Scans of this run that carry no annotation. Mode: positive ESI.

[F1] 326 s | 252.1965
80.050 (11), 81.072 (8), 82.981 (6), 94.064 (11), 105.030 (7), 106.039 (6), 109.094 (7), 136.113 (8), 149.133 (6), 150.109 (15), 150.126 (35), 151.051 (8), 153.135 (13), 179.004 (11), 182.116 (8), 182.975 (9), 206.191 (15), 252.198 (100)

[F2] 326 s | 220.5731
77.035 (11), 78.042 (4), 81.034 (4), 95.046 (6), 105.033 (100), 121.106 (4), 127.987 (5), 147.984 (5), 148.994 (6), 160.987 (10), 161.093 (9), 163.075 (8), 179.002 (18), 184.003 (6), 192.968 (5), 197.013 (17), 215.023 (29), 218.068 (5)

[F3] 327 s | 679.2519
105.037 (6), 163.075 (8), 319.193 (7), 337.104 (59), 337.206 (23), 338.108 (15), 338.209 (5), 351.185 (5), 352.195 (4), 355.216 (4), 365.138 (100), 366.138 (20), 369.197 (4), 370.195 (6), 676.320 (9), 676.396 (10), 676.913 (3), 677.322 (4)

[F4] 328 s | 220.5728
77.035 (6), 78.041 (5), 79.981 (6), 95.048 (7), 105.034 (100), 106.037 (9), 121.065 (6), 132.970 (5), 150.983 (4), 160.991 (14), 161.100 (12), 162.104 (4), 163.077 (5), 179.004 (17), 197.011 (19), 209.063 (13), 212.984 (8), 215.023 (35)

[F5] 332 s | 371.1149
77.038 (8), 95.048 (2), 105.033 (100), 106.037 (7), 163.076 (51), 164.078 (9), 311.060 (2), 341.032 (3), 355.265 (3)

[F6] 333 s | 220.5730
77.038 (5), 105.033 (100), 106.038 (5), 117.000 (5), 127.016 (3), 132.974 (10), 153.980 (3), 160.990 (17), 161.056 (3), 162.000 (4), 163.076 (32), 179.002 (23), 191.123 (3), 197.013 (13), 203.144 (3), 209.067 (3), 214.981 (3), 215.022 (8)

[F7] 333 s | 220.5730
77.038 (9), 95.046 (2), 105.033 (100), 106.037 (4), 117.002 (5), 150.985 (3), 160.991 (8), 163.076 (22), 164.079 (3), 179.002 (12), 197.015 (6), 212.983 (4), 215.022 (9), 216.024 (2), 218.077 (5), 219.013 (2)

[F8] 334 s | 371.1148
77.038 (5), 99.079 (2), 105.034 (100), 106.037 (8), 163.075 (81), 164.081 (9), 293.034 (5), 295.041 (2), 311.049 (2), 317.008 (3), 341.033 (6)

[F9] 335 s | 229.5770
77.039 (17), 93.069 (5), 95.050 (11), 101.021 (4), 105.033 (100), 110.977 (4), 112.990 (5), 116.999 (12), 160.988 (23), 161.996 (10), 163.075 (13), 179.002 (41), 197.012 (64), 203.025 (6), 209.066 (14), 215.023 (22), 218.074 (6), 219.999 (4)

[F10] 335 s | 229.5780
77.037 (31), 79.964 (11), 101.025 (7), 102.024 (9), 105.033 (100), 110.030 (7), 114.971 (9), 117.000 (8), 145.013 (7), 160.992 (43), 163.074 (14), 179.001 (24), 184.002 (8), 194.103 (9), 197.015 (22), 202.020 (9), 209.065 (29), 215.022 (62)

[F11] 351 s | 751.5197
86.097 (1), 87.044 (1), 89.059 (2), 133.087 (4), 135.063 (1), 135.081 (1), 177.113 (3), 254.146 (1), 262.123 (1), 271.153 (1), 298.167 (1), 507.273 (1), 582.854 (1), 731.531 (1), 748.578 (2), 749.446 (3), 749.498 (7), 751.518 (100)

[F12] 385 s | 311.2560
91.057 (3), 95.084 (5), 96.042 (2), 105.033 (6), 119.049 (3), 135.110 (3), 140.895 (2), 142.070 (2), 149.062 (11), 168.977 (3), 183.111 (3), 201.858 (2), 215.175 (3), 257.085 (4), 279.890 (3), 292.875 (2), 309.117 (2), 311.258 (100)

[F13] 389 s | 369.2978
86.057 (4), 102.069 (3), 109.029 (3), 116.972 (3), 130.999 (6), 132.989 (4), 156.978 (5), 177.009 (6), 186.979 (4), 189.005 (4), 267.167 (5), 303.143 (8), 305.142 (7), 339.169 (14), 341.164 (5), 342.171 (4), 367.142 (4), 369.296 (100)

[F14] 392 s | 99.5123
78.000 (17), 83.995 (16), 88.004 (40), 97.010 (41), 97.953 (13), 98.008 (100)

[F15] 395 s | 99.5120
78.998 (32), 88.005 (100), 97.009 (82), 98.009 (78)

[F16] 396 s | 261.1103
81.068 (4), 111.062 (8), 119.085 (17), 121.099 (11), 135.003 (6), 139.014 (10), 143.995 (9), 216.993 (10), 219.178 (6), 222.872 (7), 243.988 (6), 261.113 (100)

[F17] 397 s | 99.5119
78.999 (33), 83.998 (12), 88.007 (28), 88.995 (14), 91.058 (15), 97.010 (100), 98.005 (9)

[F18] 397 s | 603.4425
139.011 (3), 195.020 (3), 232.109 (3), 232.181 (3), 242.089 (3), 259.172 (3), 262.115 (4), 271.144 (3), 305.112 (2), 347.170 (3), 365.117 (2), 425.230 (3), 503.350 (2), 522.273 (3), 563.339 (2), 583.438 (4), 600.403 (4), 603.445 (100)

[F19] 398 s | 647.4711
149.086 (3), 161.086 (3), 205.111 (3), 209.128 (3), 244.155 (3), 310.163 (4), 333.215 (3), 335.269 (3), 337.106 (45), 338.107 (4), 365.670 (3), 487.270 (4), 492.300 (3), 520.958 (3), 584.601 (3), 644.359 (3), 645.501 (4), 647.470 (100)

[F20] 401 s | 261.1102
91.059 (16), 106.049 (14), 124.993 (13), 180.926 (11), 183.120 (12), 185.912 (12), 252.312 (11), 261.112 (100)

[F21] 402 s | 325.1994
81.071 (1), 113.061 (2), 123.117 (2), 124.044 (2), 126.125 (1), 151.113 (1), 153.098 (1), 181.092 (1), 221.052 (1), 237.115 (1), 238.188 (1), 262.897 (2), 269.138 (4), 281.897 (1), 313.102 (1), 313.689 (2), 323.133 (2), 325.199 (100)

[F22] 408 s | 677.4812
126.093 (2), 163.154 (2), 173.011 (2), 180.983 (3), 229.126 (2), 247.109 (2), 275.203 (2), 307.262 (4), 321.131 (2), 332.076 (2), 337.107 (13), 365.137 (25), 377.208 (2), 419.222 (2), 437.334 (2), 498.224 (2), 675.410 (4), 677.480 (100)

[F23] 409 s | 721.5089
88.037 (4), 91.055 (5), 102.051 (5), 133.087 (8), 151.005 (4), 162.095 (4), 166.130 (6), 187.025 (4), 306.281 (5), 307.261 (5), 337.113 (6), 365.130 (6), 366.144 (4), 366.286 (4), 597.331 (4), 699.428 (6), 719.483 (12), 721.503 (100)

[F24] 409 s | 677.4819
133.087 (2), 214.057 (2), 217.145 (2), 307.268 (6), 308.271 (3), 337.104 (18), 338.116 (4), 365.100 (4), 365.135 (22), 365.239 (2), 366.143 (5), 367.141 (3), 395.315 (2), 465.407 (2), 621.191 (2), 660.649 (2), 675.440 (2), 677.480 (100)

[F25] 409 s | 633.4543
121.104 (2), 131.073 (3), 162.088 (2), 177.116 (2), 181.103 (2), 185.118 (3), 198.151 (2), 221.117 (2), 244.010 (2), 307.063 (3), 307.264 (3), 447.279 (2), 465.335 (2), 516.248 (2), 613.526 (2), 631.431 (4), 631.471 (2), 633.455 (100)

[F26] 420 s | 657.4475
83.049 (12), 107.049 (24), 140.076 (11), 163.110 (57), 219.170 (22), 259.168 (12), 267.121 (51), 268.121 (20), 323.186 (23), 345.151 (11), 433.182 (24), 439.366 (12), 472.249 (14), 489.240 (26), 609.242 (11), 654.416 (11), 655.444 (27), 657.454 (100)

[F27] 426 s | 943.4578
179.069 (7), 236.941 (3), 259.035 (6), 315.094 (18), 316.102 (5), 444.198 (3), 471.171 (8), 473.067 (3), 483.312 (4), 495.272 (4), 499.249 (3), 500.253 (3), 545.257 (15), 546.066 (3), 601.314 (100), 602.318 (41), 603.316 (10), 674.805 (3)

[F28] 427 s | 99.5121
78.999 (13), 88.004 (30), 89.004 (10), 93.002 (6), 97.009 (100), 98.005 (17)

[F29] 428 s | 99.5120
84.946 (6), 87.006 (8), 88.003 (56), 89.001 (11), 92.946 (5), 93.001 (11), 97.010 (100), 98.005 (13)

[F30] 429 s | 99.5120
78.998 (9), 79.995 (8), 88.005 (37), 89.005 (7), 96.012 (7), 97.010 (100)

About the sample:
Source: Homo sapiens
MS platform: maXis
Preparation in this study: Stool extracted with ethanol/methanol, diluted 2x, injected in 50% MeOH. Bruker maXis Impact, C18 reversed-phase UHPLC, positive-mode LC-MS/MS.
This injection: material: stool; treatment: antibiotic use within <6 months; extract: 90% EtOH; clinical group: vaginal birth
Title: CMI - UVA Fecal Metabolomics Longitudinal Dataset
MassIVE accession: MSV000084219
